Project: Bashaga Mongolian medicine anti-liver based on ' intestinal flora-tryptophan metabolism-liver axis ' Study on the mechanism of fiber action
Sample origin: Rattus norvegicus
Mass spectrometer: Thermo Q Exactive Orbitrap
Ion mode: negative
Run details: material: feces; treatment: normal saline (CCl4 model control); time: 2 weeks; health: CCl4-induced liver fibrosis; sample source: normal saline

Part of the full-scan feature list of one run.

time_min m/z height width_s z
6.43 188.9120 3.9e4 28 -
6.43 159.8591 3.3e4 26 -
6.43 496.2214 3.3e4 15 -
6.43 441.3008 3.3e4 13 -
6.43 316.8143 3.2e4 26 -
6.43 163.8459 3.0e4 44 -
6.43 220.8340 2.8e4 20 -
6.43 271.2281 2.1e4 9 -
6.47 506.2498 3.3e5 9 1
6.47 523.2400 2.0e5 20 1
6.47 493.3537 1.6e5 13 1
6.47 877.5311 1.1e5 11 -
6.47 537.2891 9.8e4 13 -
6.47 371.1896 9.3e4 13 -
6.47 249.8487 8.0e4 50 -
6.47 555.1773 6.9e4 9 -
6.47 492.7713 4.5e4 13 -
6.47 606.1738 3.6e4 13 -
6.47 335.8619 3.1e4 80 -
6.47 100.9521 3.1e4 17 -
6.47 344.8646 2.8e4 24 -
6.47 163.9126 2.8e4 46 -
6.47 234.8554 2.7e4 15 -
6.47 178.9228 2.1e4 22 -
6.47 215.9933 2.1e4 20 -
6.47 245.9030 1.7e4 13 -
6.50 307.8559 3.7e5 166 1
6.50 324.8460 3.4e5 67 -
6.50 103.9189 2.9e5 70 -
6.50 149.9120 2.4e5 70 -
6.50 104.9267 1.6e5 179 -
6.50 500.2785 1.2e5 9 1
6.50 297.8271 1.1e5 50 -
6.50 342.8440 9.8e4 59 -
6.50 314.8174 9.5e4 65 -
6.50 349.8669 8.1e4 35 -
6.50 587.3224 6.8e4 11 -
6.50 487.3065 6.5e4 13 1
6.50 370.8390 6.1e4 46 -
6.50 263.1652 5.6e4 9 -
6.50 147.9380 5.3e4 67 -
6.50 278.8531 5.1e4 17 -
6.50 249.1494 5.1e4 9 -
6.50 341.8362 5.0e4 13 -
6.50 215.8680 4.9e4 17 -
6.50 443.2802 4.8e4 9 -
6.50 476.7754 4.3e4 11 -
6.50 950.5796 4.0e4 11 -
6.50 489.3586 3.9e4 17 -
6.50 242.8871 3.8e4 35 -
6.50 515.3582 3.4e4 17 -
6.50 168.9306 3.2e4 26 -
6.50 131.0702 2.8e4 13 -
6.50 332.1740 2.7e4 15 -
6.50 225.8969 2.2e4 35 -
6.54 515.3042 2.3e5 11 1
6.54 308.8640 2.2e5 80 -
6.54 323.2226 1.2e5 9 -
6.54 262.8582 1.1e5 174 -
6.54 320.8863 9.5e4 70 -
6.54 345.2104 8.9e4 11 -
6.54 237.2221 8.1e4 9 -
6.54 511.2739 7.8e4 11 -
6.54 493.3171 7.1e4 37 1
6.54 448.0877 6.9e4 9 -
6.54 143.9379 5.4e4 63 -
6.54 296.8512 3.9e4 13 -
6.54 333.2071 3.9e4 9 -
6.54 420.8410 3.4e4 30 -
6.54 306.8684 3.3e4 48 -
6.54 173.9252 2.5e4 17 -
6.54 113.0231 2.4e4 17 -
6.54 287.7985 2.3e4 11 -
6.54 328.8270 2.2e4 15 -
6.58 335.2228 2.4e5 9 -
6.58 415.2702 1.2e5 11 -
6.58 297.7331 8.3e4 20 -
6.58 295.7360 7.3e4 20 -
6.58 612.3302 7.0e4 11 -
6.58 117.9178 2.5e4 28 -
6.58 138.0185 1.4e4 15 -
6.58 269.9063 1.4e4 15 -
6.61 588.3301 3.4e5 7 -
6.61 521.2940 2.3e5 9 -
6.61 285.2069 1.9e5 6 -
6.61 240.9017 1.5e5 70 -
6.61 495.3329 1.3e5 15 1
6.61 467.2772 1.1e5 13 -
6.61 735.4448 8.4e4 11 1
6.61 513.2885 5.8e4 17 -
6.61 148.9177 5.0e4 15 -
6.61 375.1809 3.8e4 9 -
6.61 189.9307 3.5e4 11 -
6.61 163.0027 3.3e4 24 -
6.61 355.2490 3.1e4 9 -
6.61 237.0613 2.6e4 48 -
6.61 390.8703 2.3e4 26 -
6.65 457.3321 3.8e5 9 -
6.65 485.3273 3.6e5 11 1
6.65 603.2623 2.9e5 6 -
6.65 347.2230 1.1e5 9 -
6.65 503.3370 8.7e4 6 -
6.65 478.3622 5.4e4 17 -
6.65 182.8958 5.3e4 50 -
6.65 150.8886 5.0e4 13 -
6.65 196.9059 5.0e4 96 -
6.65 129.0181 2.8e4 35 -
6.68 476.2628 3.2e5 6 1
6.68 489.2147 3.1e5 6 -
6.68 508.2000 3.1e5 6 -
6.68 432.0563 2.8e5 13 -
6.68 532.2132 2.4e5 6 -
6.68 559.1971 2.3e5 9 -
6.68 523.3098 2.3e5 11 1
6.68 539.2163 2.1e5 9 -
6.68 571.1953 2.0e5 6 -
6.68 481.1814 2.0e5 9 -
6.68 434.0531 1.7e5 13 -
6.68 337.2055 1.6e5 9 -
6.68 191.8543 1.2e5 15 -
6.68 475.2470 1.1e5 9 -
6.68 159.8858 1.1e5 13 -
6.68 155.8960 6.3e4 20 -
6.68 119.9457 5.9e4 39 -
6.68 468.0324 4.6e4 15 -
6.72 537.2155 2.8e5 11 -
6.72 289.1807 2.5e5 11 -
6.72 654.1302 1.6e5 11 -
6.72 643.3232 1.0e5 13 1
6.76 153.8989 1.6e5 33 -
6.76 188.8939 1.5e5 96 -
6.76 527.2600 9.4e4 11 -
6.79 425.2463 4.1e5 7 -
6.79 457.2572 3.4e5 7 1
6.79 277.1807 1.9e5 13 -
6.79 377.1059 1.2e5 7 -
6.79 117.0180 5.2e4 11 -
6.79 453.3220 4.1e4 24 -
6.83 475.3061 9.7e4 11 -
6.83 265.2172 7.7e4 20 -
6.83 609.2134 4.8e4 13 -
6.83 451.3070 3.3e4 9 -
6.87 373.2054 2.3e5 11 -
6.87 255.8220 2.1e5 107 -
6.87 309.2071 2.0e5 11 1
6.87 176.8360 1.5e5 76 -
6.87 487.3430 1.4e5 9 -
6.87 207.9305 8.2e4 107 -
6.87 577.2765 5.4e4 15 -
6.87 363.2542 4.0e4 11 -
6.87 145.9406 3.8e4 46 -
6.87 519.3323 3.6e4 11 -
6.87 594.2651 3.1e4 11 -
6.87 243.7550 2.6e4 18 -
6.87 292.8688 2.6e4 20 -
6.87 445.2961 2.5e4 17 -
6.87 483.2724 2.0e4 15 -
6.90 363.2211 1.7e5 11 -
6.90 479.3743 6.6e4 24 -
6.90 527.3042 6.2e4 18 1
6.90 305.8608 5.0e4 22 -
6.90 511.3635 4.7e4 9 -
6.90 639.4472 4.4e4 9 -
6.90 191.9278 3.5e4 31 -
6.90 655.3464 3.3e4 11 -
6.90 211.9207 2.8e4 33 -
6.90 243.7903 2.7e4 28 -
6.90 357.2281 2.6e4 22 -
6.90 299.8243 2.5e4 15 -
6.90 567.3897 2.5e4 13 -
6.90 287.7985 2.2e4 15 -
6.90 296.7362 2.1e4 13 -
6.90 169.8864 2.0e4 15 -
6.94 457.3335 3.2e5 13 1
6.94 415.2814 2.1e5 9 -
6.94 601.2468 1.8e5 7 -
6.94 392.2630 1.7e5 9 1
6.94 297.7330 1.7e5 20 -
6.94 523.3046 1.7e5 11 -
6.94 521.2938 1.1e5 11 -
6.94 455.2474 9.7e4 11 -
6.94 525.2887 8.2e4 9 -
6.94 501.3212 6.4e4 24 -
6.94 541.3153 4.6e4 11 -
6.94 325.1658 2.8e4 17 -
6.94 637.4320 2.8e4 24 -
6.94 340.2031 2.6e4 13 -
6.97 441.3010 1.4e5 13 -
6.97 537.3254 1.3e5 15 1
6.97 481.2631 6.7e4 11 -
6.97 237.1494 4.1e4 13 -
6.97 433.2957 2.4e4 11 -
6.97 453.7863 2.2e4 17 -
6.97 316.8146 2.0e4 11 -
6.97 178.9227 1.9e4 44 -
6.97 464.3463 1.7e4 22 -
7.01 489.3223 2.3e5 11 -
7.01 149.9120 2.1e5 94 -
7.01 295.2278 1.6e5 9 -
7.01 482.2518 5.1e4 9 -
